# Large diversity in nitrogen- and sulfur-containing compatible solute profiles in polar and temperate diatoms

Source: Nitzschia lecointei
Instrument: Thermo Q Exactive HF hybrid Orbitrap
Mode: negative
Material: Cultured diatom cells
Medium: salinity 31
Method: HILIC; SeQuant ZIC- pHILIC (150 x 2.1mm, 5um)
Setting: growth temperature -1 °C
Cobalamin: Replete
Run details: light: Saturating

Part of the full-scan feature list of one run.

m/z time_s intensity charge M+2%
61.987 5 6.3e7 - -
83.024 5 2.1e7 - -
122.035 5 1.1e7 - -
145.051 5 1.1e7 - -
85.998 5 1.0e7 - -
131.035 5 1.0e7 - -
68.013 5 1.0e7 - -
65.997 5 6.4e6 - -
82.029 5 5.6e6 - -
108.019 5 4.4e6 - -
86.024 5 3.6e6 - -
98.024 5 3.4e6 - -
69.008 5 3.1e6 - -
96.008 5 2.8e6 - -
75.008 5 1.7e6 - -
72.992 5 1.7e6 - -
114.019 5 1.7e6 - -
74.024 5 1.2e6 - -
143.035 5 1.2e6 - -
183.067 5 1.1e6 - -
185.083 5 9.7e5 - -
100.003 5 9.4e5 - -
84.008 5 8.0e5 - -
72.008 5 7.9e5 - -
112.003 5 7.8e5 - -
112.039 5 7.7e5 - -
87.008 5 7.5e5 - -
164.082 5 7.4e5 - -
116.927 6 4.9e7 - -
156.012 6 2.3e7 1 3
80.964 6 9.5e6 - -
134.894 6 7.5e6 - -
216.854 6 5.9e6 - -
117.928 6 5.2e6 1 -
135.944 6 5.2e6 - -
109.999 6 5.0e6 - -
184.007 6 3.0e6 1 7
114.933 6 2.6e6 - -
96.959 6 2.3e6 - -
136.891 6 2.2e6 - -
137.940 6 1.9e6 - -
99.925 6 1.8e6 - -
115.920 6 1.5e6 - -
115.003 6 1.4e6 - -
118.926 6 1.3e6 - -
217.854 6 1.3e6 - -
112.998 6 9.7e5 - -
85.028 6 9.3e5 - -
71.013 6 7.0e5 - -
73.028 6 6.7e5 - -
106.040 9 7.2e6 - -
132.056 9 8.1e5 - -
60.008 10 3.9e6 1 -
60.983 14 1.1e6 - -
60.983 17 8.5e5 - -
132.056 20 7.4e5 - -
117.928 22 1.6e6 - -
60.983 23 1.1e6 - -
107.035 23 9.3e5 - -
65.013 24 1.2e6 - -
82.040 24 7.2e5 - -
60.983 29 1.1e6 - -
61.002 32 8.1e5 - -
83.024 34 1.9e6 - -
194.905 34 1.9e6 - -
109.040 34 9.5e5 - -
65.013 34 9.2e5 - -
82.040 34 8.5e5 - -
91.029 34 7.5e5 - -
106.040 37 5.5e6 1 -
107.035 37 1.1e6 - -
60.983 40 1.1e6 - -
60.983 41 8.2e5 - -
117.928 42 1.3e6 - -
132.056 43 7.4e5 - -
60.983 45 1.0e6 - -
117.928 49 1.1e6 - -
61.001 51 1.1e6 - -
61.987 54 2.8e6 - -
106.040 61 9.5e6 1 -
107.035 61 1.7e6 - -
109.040 61 1.4e6 - -
91.029 61 1.2e6 - -
65.013 61 1.1e6 - -
82.040 61 1.1e6 - -
132.056 61 9.9e5 - -
92.024 61 6.9e5 - -
145.051 61 6.9e5 - -
61.000 63 1.3e6 - -
60.983 69 1.1e6 - -
61.987 70 2.7e6 - -
106.040 71 4.8e6 - -
107.035 71 1.1e6 - -
61.001 73 1.2e6 - -
60.983 77 1.2e6 - -
212.075 79 7.3e7 1 4
60.983 85 1.3e6 - -
60.982 90 9.5e5 - -
205.160 92 6.7e5 - -
61.987 93 2.7e6 - -
132.056 93 8.1e5 - -
106.040 94 6.7e6 - -
107.035 94 1.4e6 - -
83.024 96 2.0e6 - -
109.040 96 1.5e6 - -
91.029 96 8.1e5 - -
82.040 96 7.8e5 - -
477.305 101 1.6e6 1 -
566.389 101 8.8e5 1 -
61.001 107 1.2e6 - -
665.395 108 9.8e5 1 -
60.992 109 6.5e8 1 1
247.170 109 1.3e8 1 1
249.186 109 6.4e6 1 -
315.197 109 1.5e6 1 -
317.213 110 2.0e6 1 -
162.982 110 1.3e6 - -
118.992 110 8.7e5 - -
325.202 110 7.9e5 - -
293.176 111 7.1e5 - -
334.211 112 2.0e6 - -
199.170 113 5.5e6 1 -
283.265 113 1.8e6 - -
261.150 113 1.6e6 1 -
60.983 114 1.1e6 - -
349.203 115 1.5e6 1 -
337.239 116 2.9e6 1 -
263.166 117 1.4e6 1 -
171.138 117 1.6e6 - -
186.154 117 1.2e6 1 -
61.001 119 1.2e6 - -
172.139 120 2.5e6 1 -
60.983 120 1.2e6 - -
355.250 120 7.0e5 - -
157.123 121 5.5e6 1 -
365.198 122 1.2e6 1 -
333.208 123 1.1e7 1 3
143.107 126 2.2e6 1 -
255.233 126 1.8e6 - -
309.208 126 7.8e5 - -
106.040 127 2.1e6 - -
60.983 127 1.2e6 - -
223.134 130 9.2e5 1 -
351.218 130 6.8e5 - -
61.987 132 2.6e6 - -
60.869 134 6.7e5 - -
61.000 135 1.3e6 - -
129.091 135 1.1e6 - -
201.149 138 8.3e5 - -
106.040 141 3.7e6 - -
60.008 141 1.8e6 - -
107.035 141 7.1e5 - -
83.024 142 1.5e6 - -
60.983 145 1.2e6 - -
115.075 148 3.7e6 1 -
60.983 153 1.2e6 - -
106.040 155 4.5e6 1 -
61.001 155 1.1e6 - -
65.013 155 8.5e5 - -
109.040 155 7.2e5 - -
193.087 158 1.5e6 1 -
91.021 161 5.5e6 1 -
101.060 161 2.8e6 - -
124.990 161 2.7e6 - -
96.959 161 2.2e6 - -
237.124 161 1.0e6 - -
351.218 161 6.8e5 - -
121.028 162 1.6e7 1 -
172.061 162 1.8e6 - -
357.062 162 1.4e6 - -
209.045 162 1.4e6 - -
318.102 162 1.2e6 - -
61.987 163 3.8e6 - -
194.905 166 1.2e6 - -
166.054 167 1.3e6 - -
61.000 168 1.2e6 - -
106.040 171 6.4e6 1 -
83.024 171 1.9e6 - -
107.035 171 1.6e6 - -
109.040 171 1.5e6 - -
91.029 171 9.2e5 - -
60.983 171 8.9e5 - -
82.040 171 8.9e5 - -
132.056 171 7.8e5 - -
60.983 172 1.2e6 - -
114.935 175 1.6e6 - -
116.933 175 7.6e5 - -
337.907 175 1.3e6 - -
61.987 178 3.1e6 - -
60.982 185 8.4e5 - -
60.983 192 1.2e6 - -
249.977 195 7.6e5 - -
61.987 198 2.5e6 - -
106.040 202 5.2e6 - -
107.035 202 1.0e6 - -
109.040 202 9.5e5 - -
82.040 202 7.5e5 - -
61.987 206 2.7e6 - -
83.024 207 1.9e6 - -
61.000 207 1.1e6 - -
84.950 211 6.7e5 - -
82.953 214 1.5e6 - -
60.983 216 1.4e6 - -
60.983 223 1.2e6 - -
61.003 223 6.8e5 - -
60.983 225 1.0e6 - -
109.040 225 8.6e5 - -
106.040 226 5.3e6 1 -
107.035 226 1.1e6 - -
91.029 226 7.0e5 - -
106.040 233 3.4e6 - -
61.987 237 3.2e6 - -
106.040 241 8.7e6 1 -
83.024 241 2.5e6 - -
109.040 241 1.6e6 - -
107.035 241 1.4e6 - -
65.013 241 1.1e6 - -
91.029 241 1.1e6 - -
82.040 241 9.1e5 - -
145.051 241 8.4e5 - -
132.056 241 8.1e5 - -
92.024 241 7.9e5 - -
61.000 242 1.2e6 - -
61.987 251 1.2e8 1 1
248.894 251 1.5e6 - -
161.913 251 1.4e6 - -
146.965 252 2.3e6 - -
60.983 252 1.1e6 - -
114.935 257 7.0e5 - -
83.024 259 1.4e6 - -
61.000 262 1.2e6 - -
60.983 263 1.1e6 - -
96.959 265 9.7e5 - -
106.040 267 7.3e6 - -
107.035 267 1.8e6 - -
132.056 267 9.6e5 - -
91.029 267 8.8e5 - -
145.051 267 6.8e5 - -
60.983 268 1.2e6 - -
61.000 275 1.1e6 - -
179.087 278 2.6e6 - -
61.001 282 9.9e5 - -
60.983 287 1.2e6 - -
106.040 288 8.2e6 - -
107.035 288 1.8e6 - -
132.056 288 1.1e6 - -
130.040 288 6.9e5 - -
248.973 290 3.0e7 - -
109.040 290 1.0e6 - -
91.029 290 7.6e5 - -
82.040 290 6.8e5 - -
61.987 297 3.0e6 - -
60.983 300 1.1e6 - -
194.905 302 9.5e5 - -
60.983 303 1.2e6 - -
132.056 304 6.8e5 - -
106.040 305 6.1e6 1 -
109.040 305 9.1e5 - -
82.040 305 7.7e5 - -
91.029 305 7.0e5 - -
61.987 307 3.5e6 - -
116.927 308 2.7e6 - -
114.935 315 8.7e5 - -
61.000 316 1.2e6 - -
116.928 320 2.6e6 - -
60.983 323 1.1e6 - -
60.983 324 1.2e6 - -
134.046 325 7.2e5 - -
106.040 332 3.0e6 - -
60.984 338 8.0e5 - -
132.056 340 8.0e5 - -
61.987 341 2.9e6 - -
106.040 344 8.5e6 1 -
83.024 344 2.0e6 - -
107.035 344 1.6e6 - -
109.040 344 1.3e6 - -
91.029 344 1.1e6 - -
60.983 344 1.1e6 - -
82.040 344 1.0e6 - -
145.051 344 7.9e5 - -
65.013 344 7.5e5 - -
172.957 345 7.8e5 - -
61.000 348 1.2e6 - -
60.983 350 1.1e6 - -
61.996 350 9.6e5 - -
76.969 352 1.5e6 - -
106.040 352 2.8e6 - -
61.987 354 3.0e6 - -
61.001 354 1.2e6 - -
164.071 354 8.5e5 - -
124.990 359 1.1e6 - -
60.983 359 1.1e6 - -
60.983 365 1.3e6 - -
61.000 365 1.3e6 - -
61.987 366 3.0e6 - -
106.040 371 6.3e6 1 -
107.035 371 1.3e6 - -
109.040 371 1.0e6 - -
126.997 371 8.7e5 - -
91.029 371 8.2e5 - -
145.051 371 7.2e5 - -
126.997 374 1.1e6 - -
60.983 384 1.2e6 - -
106.040 386 4.9e6 1 -
107.035 386 1.0e6 - -
132.056 386 6.7e5 - -
60.983 394 1.2e6 - -
126.997 394 9.3e5 - -
61.001 395 1.1e6 - -
124.990 396 3.8e6 - -
61.987 396 2.9e6 - -
135.944 398 1.0e6 - -
61.987 401 2.6e6 - -
61.001 401 1.2e6 - -
60.983 402 8.4e5 - -
78.918 403 3.0e6 - -
128.034 403 2.5e6 - -
61.000 407 1.2e6 - -
106.040 410 1.7e7 1 -
83.024 410 3.6e6 - -
107.035 410 3.4e6 - -
109.040 410 3.0e6 - -
91.029 410 2.2e6 - -
65.013 410 2.1e6 - -
132.056 410 1.7e6 - -
92.024 410 1.3e6 - -
145.051 410 1.3e6 - -
68.013 410 1.1e6 - -
136.051 410 9.1e5 - -
82.029 410 8.9e5 - -
110.035 410 8.7e5 - -
120.056 410 8.5e5 - -
105.045 410 8.3e5 - -
66.009 410 7.7e5 - -
163.062 410 7.6e5 - -
148.051 410 7.4e5 - -
133.051 410 7.4e5 - -
81.045 410 7.4e5 - -
123.055 410 7.3e5 - -
150.066 410 7.3e5 - -
130.040 410 7.3e5 - -
121.051 410 7.3e5 - -
111.055 410 6.9e5 - -
131.035 410 6.8e5 - -
78.918 415 2.4e7 - -
60.983 417 1.3e6 - -
128.034 418 3.3e6 1 -
305.680 421 7.8e5 - -
178.844 424 2.7e6 - -
303.682 424 1.5e6 - -
61.000 424 1.4e6 - -
301.684 424 1.3e6 - -
142.916 425 2.8e6 - -
60.983 425 8.0e5 - -
61.001 426 1.2e6 - -
80.916 427 4.0e7 - -
78.918 427 3.4e7 - -
180.842 428 2.9e6 - -
60.983 428 1.2e6 - -
160.842 430 7.8e5 - -
140.918 432 2.7e6 - -
106.040 442 7.2e6 - -
107.035 442 1.6e6 - -
109.040 442 1.3e6 - -
91.029 442 7.7e5 - -
82.040 442 7.3e5 - -
60.983 446 1.3e6 - -
182.824 446 1.2e6 - -
61.001 449 1.0e6 - -
76.969 451 1.5e6 - -
60.008 460 2.0e6 - -
60.983 462 1.3e6 - -
94.980 463 1.2e7 - -
311.012 463 2.3e6 1 10
79.956 464 9.0e5 - -
106.040 464 4.0e6 - -
106.040 467 7.0e6 1 -
107.035 467 1.9e6 - -
109.040 467 1.2e6 - -
132.056 467 1.0e6 - -
91.029 467 8.6e5 - -
145.051 467 7.3e5 - -
428.091 470 3.7e6 1 8
61.001 470 1.2e6 - -
116.071 472 1.8e6 1 -
178.072 472 1.9e6 1 -
60.008 476 1.6e6 - -
61.001 476 1.3e6 - -
60.983 479 1.2e6 - -
96.969 483 1.2e6 - -
61.002 486 7.4e5 - -
132.056 487 1.0e6 - -
167.836 489 7.1e5 - -
169.833 490 8.7e5 - -
106.040 490 5.6e6 1 -
83.024 490 1.7e6 - -
107.035 490 1.5e6 - -
65.013 490 7.1e5 - -
311.012 493 2.3e6 - -
136.990 495 7.9e5 - -
